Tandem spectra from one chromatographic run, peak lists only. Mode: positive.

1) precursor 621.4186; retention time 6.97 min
263.1994:2 267.9383:1 287.0747:2 309.0991:2 310.1029:1 324.1273:4 351.1251:1 353.0661:1 353.1154:2 391.1780:2 482.1064:1 504.1472:2 619.3870:1 621.4186:100

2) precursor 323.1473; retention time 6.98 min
185.0613:6 211.0732:5 213.0537:6 239.0717:7 255.0679:7 272.0703:6 281.0837:24 282.0839:6 290.0814:4 294.0739:8 297.1164:5 299.0955:8 309.0996:7 323.1470:100

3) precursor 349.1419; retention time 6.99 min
83.0846:7 89.0586:17 95.0627:9 192.0907:7 195.1262:10 278.0568:8 288.0584:6 292.2482:6 295.0513:7 334.9955:7 335.2935:21 337.0789:9 338.0724:10 349.1434:100

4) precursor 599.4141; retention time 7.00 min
107.0826:10 119.0870:13 125.0578:16 133.0794:11 135.0819:11 147.1157:12 159.1166:17 163.1142:16 165.0928:15 233.1541:17 285.1869:16 345.2426:15 507.3502:20 599.4095:100

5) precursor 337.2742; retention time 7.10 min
79.0548:17 89.0608:35 111.1182:17 149.0093:21 159.0451:17 199.0623:18 227.0042:18 263.2480:17 276.0652:20 293.0753:17 306.1114:21 310.2410:17 334.1095:20 337.2780:100

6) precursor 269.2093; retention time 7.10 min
97.0998:13 102.9546:14 109.0956:19 125.9931:14 143.9943:14 156.0908:19 163.0752:18 186.9262:15 198.1224:14 213.0547:18 234.0469:14 260.0633:22 266.0685:35 269.2105:100

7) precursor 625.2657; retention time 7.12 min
283.0186:22 286.0691:23 539.9990:14 565.2330:13 569.2146:19 610.2407:16 621.4097:37 622.0294:93 622.1853:14 622.3082:15 622.4260:32 623.0386:25 623.2666:12 625.2617:100

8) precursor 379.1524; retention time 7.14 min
134.0587:16 197.0622:16 215.0320:26 215.0715:25 235.0727:20 243.1017:18 257.0779:46 271.0934:19 294.1269:21 313.1423:42 347.0596:16 362.0811:20 377.2711:16 379.1550:100

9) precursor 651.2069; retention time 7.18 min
221.1377:12 313.2948:17 323.1539:13 333.1568:17 405.1667:16 548.1887:12 575.1890:34 576.1956:17 577.1827:11 595.2589:14 619.1744:16 625.7466:10 648.3151:10 651.2017:100

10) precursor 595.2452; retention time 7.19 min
124.9920:12 177.0858:10 201.0140:11 205.1205:11 259.0976:10 286.0716:11 295.1991:16 300.9909:20 301.9999:11 376.0189:10 547.2380:10 592.4130:13 593.3600:12 595.2490:100

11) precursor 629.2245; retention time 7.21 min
335.1329:33 439.1417:31 441.1886:35 467.1649:32 468.1805:37 541.2217:37 569.2072:66 570.2061:48 571.2064:52 602.2278:26 626.2349:27 626.2896:33 627.2795:69 629.2258:100

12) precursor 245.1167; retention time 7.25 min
109.0642:11 128.0601:11 131.0502:41 139.1056:11 142.0768:9 146.0706:9 160.0492:14 176.0248:10 185.0903:12 189.0540:100 190.0570:11 201.0653:12 213.0521:17 230.9115:14

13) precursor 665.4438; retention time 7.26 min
152.1172:6 257.1082:5 277.1405:5 340.1369:7 340.2830:6 345.2425:11 411.1047:7 442.1129:5 550.6155:6 581.2744:7 634.0284:5 662.4119:7 663.3963:6 665.4456:100

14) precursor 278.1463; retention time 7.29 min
81.0705:6 95.0871:6 97.0307:8 112.9911:9 131.0017:46 132.0061:5 147.0298:16 149.0105:17 156.0355:63 203.0240:4 227.0208:4 233.0334:5 263.2369:4 278.1454:100

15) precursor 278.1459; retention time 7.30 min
81.0682:4 95.0849:6 98.9751:3 112.9909:4 118.0278:3 131.0013:21 147.0305:9 149.0123:7 156.0354:38 158.9981:5 167.0219:3 191.0216:4 203.0232:6 278.1450:100

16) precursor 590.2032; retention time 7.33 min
268.0608:4 280.0613:4 282.1129:2 294.0771:10 308.0931:3 310.1068:8 311.1103:3 324.1244:37 325.1265:6 338.1050:7 536.1625:3 544.1642:5 545.1672:6 590.2023:100

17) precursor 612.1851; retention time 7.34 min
141.0893:8 147.0850:11 178.0756:7 250.9612:7 259.0931:9 283.2204:9 301.0757:8 350.1454:14 351.1394:14 375.1089:8 387.2355:9 506.9630:7 591.1604:9 612.1832:100

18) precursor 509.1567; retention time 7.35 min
251.0680:61 252.0684:8 269.0836:5 281.0793:100 282.0879:14 286.0522:5 299.0914:34 300.0900:9 323.0545:5 388.2901:8 479.0692:7 506.8698:28 507.3601:12 507.5428:6

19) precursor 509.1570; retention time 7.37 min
147.0399:5 194.9996:18 249.1161:5 251.0667:47 269.0778:8 281.0798:100 282.0860:10 299.0895:10 371.1045:7 431.7202:5 477.1423:5 506.8632:7 507.2668:10 507.3593:14

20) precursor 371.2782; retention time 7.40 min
95.0456:4 141.0201:4 147.1089:5 171.1263:5 221.0868:5 229.0916:4 233.0797:4 259.1039:7 285.0375:5 327.1723:9 329.1068:4 331.0402:4 351.1653:4 371.2783:100

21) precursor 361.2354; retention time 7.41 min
97.1013:11 130.0930:10 159.0317:8 165.0548:9 193.1199:9 269.1353:12 276.0798:7 281.0990:7 301.0806:14 323.2041:9 323.2268:10 353.1221:7 359.1156:22 361.2326:100

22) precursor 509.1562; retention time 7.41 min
189.0211:8 195.0042:70 196.0079:7 229.0903:7 251.0690:47 252.0738:9 281.0779:100 282.0804:13 283.0995:6 299.0919:15 313.2729:27 314.2842:11 473.2366:5 507.2705:76

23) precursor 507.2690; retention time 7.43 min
195.0038:79 229.0848:16 251.0686:59 259.0959:14 281.0792:100 285.1096:16 299.0911:19 301.1969:15 313.2736:16 314.2740:12 356.7011:14 504.3645:17 505.3581:15 507.2726:84

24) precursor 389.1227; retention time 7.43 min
177.0614:5 278.1448:8 285.0783:6 314.0770:5 316.0609:6 331.0813:12 332.0884:6 349.1389:14 356.0969:8 359.0777:7 360.0789:7 374.0897:6 387.2202:8 389.1275:100

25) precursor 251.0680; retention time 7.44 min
97.0261:11 113.0603:8 120.0281:9 131.0457:9 133.0502:9 165.1281:10 196.1089:8 210.1424:8 212.7687:9 221.0248:11 221.1283:9 231.1051:10 242.9913:9 251.0702:100

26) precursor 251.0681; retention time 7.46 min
106.0506:9 118.8909:10 118.9201:10 123.1151:9 136.9343:18 149.0114:9 164.9622:17 172.9509:9 182.9697:21 191.0215:9 200.9856:18 236.0948:13 246.9903:20 251.0702:100

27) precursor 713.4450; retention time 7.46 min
171.0631:3 214.1172:3 229.0825:3 231.9136:3 240.9739:3 287.1492:3 409.1857:3 440.8454:3 506.1227:3 559.1240:3 637.3276:3 641.3633:3 693.2701:3 713.4435:100

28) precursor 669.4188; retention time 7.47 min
81.0315:8 188.1418:6 189.0893:6 306.1039:5 346.2528:5 350.1586:6 411.1032:18 414.1137:7 441.1240:6 583.1673:7 597.1923:5 666.2191:8 667.3707:6 669.4163:100

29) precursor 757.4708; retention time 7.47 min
148.9969:4 164.9606:4 245.0251:3 283.0947:3 323.0997:3 355.2717:3 359.2300:3 429.1728:3 449.0125:3 523.2780:4 754.2683:3 754.4974:4 755.4080:3 757.4673:100

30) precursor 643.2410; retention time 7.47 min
440.1404:14 441.1899:16 453.1502:18 467.1694:20 468.1727:17 469.1884:21 481.1492:15 496.1752:13 541.2087:32 543.2115:16 569.2027:100 570.2034:33 571.2123:14 643.2423:76

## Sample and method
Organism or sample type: Citrus sinensis
Mass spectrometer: maXis 4G
Study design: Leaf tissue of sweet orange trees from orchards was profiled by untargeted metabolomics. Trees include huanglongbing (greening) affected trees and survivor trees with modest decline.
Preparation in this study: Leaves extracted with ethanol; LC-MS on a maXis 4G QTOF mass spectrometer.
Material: leaf
Extract: ethanol
Method: maXis 4G LC-MS
Project: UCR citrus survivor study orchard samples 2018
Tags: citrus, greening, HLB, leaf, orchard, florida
